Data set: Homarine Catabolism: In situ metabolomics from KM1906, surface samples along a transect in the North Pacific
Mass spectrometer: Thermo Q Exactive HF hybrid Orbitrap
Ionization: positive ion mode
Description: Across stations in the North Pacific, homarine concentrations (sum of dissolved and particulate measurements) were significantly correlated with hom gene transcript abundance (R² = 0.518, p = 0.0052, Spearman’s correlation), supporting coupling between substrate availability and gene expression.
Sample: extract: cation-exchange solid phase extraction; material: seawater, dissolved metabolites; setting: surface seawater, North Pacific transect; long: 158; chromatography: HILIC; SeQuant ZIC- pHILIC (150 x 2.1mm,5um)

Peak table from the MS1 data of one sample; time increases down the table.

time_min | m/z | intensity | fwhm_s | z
5.68 | 168.946 | 2.1e4 | 7 | -
5.68 | 125.096 | 1.8e4 | 10 | -
5.69 | 227.307 | 3.3e4 | 32 | -
5.69 | 78.035 | 2.7e4 | 28 | -
5.69 | 141.162 | 2.4e4 | 10 | -
5.69 | 137.107 | 1.5e4 | 10 | -
5.71 | 144.084 | 6.5e4 | 29 | -
5.71 | 371.327 | 2.2e4 | 13 | -
5.71 | 123.970 | 1.9e4 | 5 | -
5.72 | 193.002 | 4.0e4 | 43 | -
5.72 | 343.154 | 2.6e4 | 38 | -
5.72 | 286.213 | 2.6e4 | 61 | -
5.72 | 97.992 | 1.9e4 | 7 | -
5.72 | 302.306 | 1.8e4 | 8 | -
5.72 | 153.077 | 1.6e4 | 9 | -
5.74 | 141.113 | 7.3e4 | 13 | -
5.74 | 340.349 | 1.8e4 | 5 | -
5.75 | 140.640 | 3.3e4 | 32 | -
5.75 | 243.207 | 2.2e4 | 90 | -
5.75 | 416.374 | 2.2e4 | 6 | -
5.77 | 141.510 | 2.8e4 | 15 | -
5.77 | 60.058 | 2.3e4 | 32 | -
5.77 | 113.060 | 1.5e4 | 5 | -
5.78 | 80.050 | 7.6e4 | 16 | -
5.78 | 200.133 | 4.1e4 | 23 | -
5.78 | 107.061 | 3.8e4 | 17 | -
5.78 | 144.081 | 3.4e4 | 27 | -
5.78 | 97.051 | 3.2e4 | 10 | -
5.78 | 71.050 | 2.5e4 | 9 | -
5.78 | 98.088 | 2.2e4 | 11 | -
5.78 | 108.045 | 2.1e4 | 29 | -
5.78 | 105.070 | 1.9e4 | 12 | -
5.78 | 113.079 | 1.7e4 | 8 | -
5.80 | 118.123 | 7.7e4 | 9 | -
5.80 | 97.040 | 6.6e4 | 17 | -
5.80 | 96.056 | 5.1e4 | 14 | -
5.80 | 105.045 | 4.7e4 | 20 | -
5.80 | 85.051 | 4.5e4 | 12 | -
5.80 | 69.045 | 3.2e4 | 19 | -
5.80 | 227.201 | 2.5e4 | 9 | -
5.80 | 388.212 | 2.3e4 | 44 | -
5.80 | 124.039 | 2.3e4 | 41 | -
5.80 | 128.107 | 2.0e4 | 33 | -
5.80 | 432.239 | 1.5e4 | 15 | -
5.80 | 73.066 | 1.5e4 | 17 | -
5.80 | 88.022 | 1.5e4 | 14 | -
5.81 | 220.133 | 7.0e4 | 120 | -
5.81 | 343.296 | 4.9e4 | 98 | -
5.81 | 75.094 | 2.2e4 | 7 | -
5.81 | 355.935 | 1.6e4 | 30 | -
5.83 | 420.332 | 4.5e4 | 172 | -
5.83 | 93.045 | 3.6e4 | 61 | -
5.83 | 339.088 | 3.1e4 | 62 | -
5.83 | 126.075 | 2.2e4 | 87 | -
5.83 | 265.177 | 1.8e4 | 5 | -
5.84 | 680.481 | 2.5e4 | 73 | -
5.84 | 136.103 | 2.1e4 | 10 | -
5.84 | 124.015 | 1.4e4 | 6 | -
5.86 | 125.096 | 2.5e4 | 5 | -
5.86 | 174.113 | 2.0e4 | 13 | -
5.86 | 382.130 | 1.9e4 | 40 | -
5.86 | 141.983 | 1.8e4 | 72 | -
5.86 | 278.212 | 1.6e4 | 8 | -
5.86 | 211.097 | 1.5e4 | 9 | -
5.86 | 65.027 | 1.4e4 | 6 | -
5.87 | 102.067 | 3.3e4 | 26 | -
5.87 | 398.375 | 2.8e4 | 15 | -
5.87 | 227.306 | 2.6e4 | 20 | -
5.87 | 133.105 | 2.2e4 | 25 | -
5.87 | 107.086 | 2.2e4 | 80 | -
5.87 | 129.103 | 2.0e4 | 22 | -
5.87 | 356.280 | 1.9e4 | 15 | -
5.87 | 143.107 | 1.8e4 | 49 | -
5.87 | 120.081 | 1.8e4 | 20 | -
5.87 | 213.094 | 1.7e4 | 59 | -
5.87 | 82.066 | 1.5e4 | 7 | -
5.91 | 360.181 | 2.6e4 | 37 | -
5.91 | 155.118 | 2.5e4 | 63 | -
5.91 | 273.254 | 2.1e4 | 15 | -
5.91 | 438.379 | 2.0e4 | 80 | -
5.91 | 213.113 | 1.8e4 | 31 | -
5.91 | 288.253 | 1.8e4 | 21 | -
5.91 | 130.061 | 1.5e4 | 8 | -
5.92 | 207.018 | 4.9e4 | 313 | -
5.92 | 75.094 | 2.5e4 | 27 | -
5.92 | 146.081 | 1.8e4 | 47 | -
5.92 | 160.023 | 1.7e4 | 12 | -
5.94 | 121.072 | 1.8e4 | 16 | -
5.94 | 156.102 | 1.7e4 | 78 | -
5.94 | 268.155 | 1.6e4 | 24 | -
5.94 | 117.139 | 1.6e4 | 6 | -
5.94 | 288.113 | 1.5e4 | 13 | -
5.95 | 188.071 | 2.8e4 | 25 | -
5.95 | 244.264 | 2.6e4 | 71 | -
5.95 | 179.064 | 1.8e4 | 65 | -
5.95 | 337.329 | 1.6e4 | 8 | -
5.95 | 136.076 | 1.5e4 | 19 | -
5.97 | 112.095 | 4.8e4 | 47 | -
5.97 | 158.097 | 2.4e4 | 18 | -
5.97 | 312.229 | 2.4e4 | 26 | -
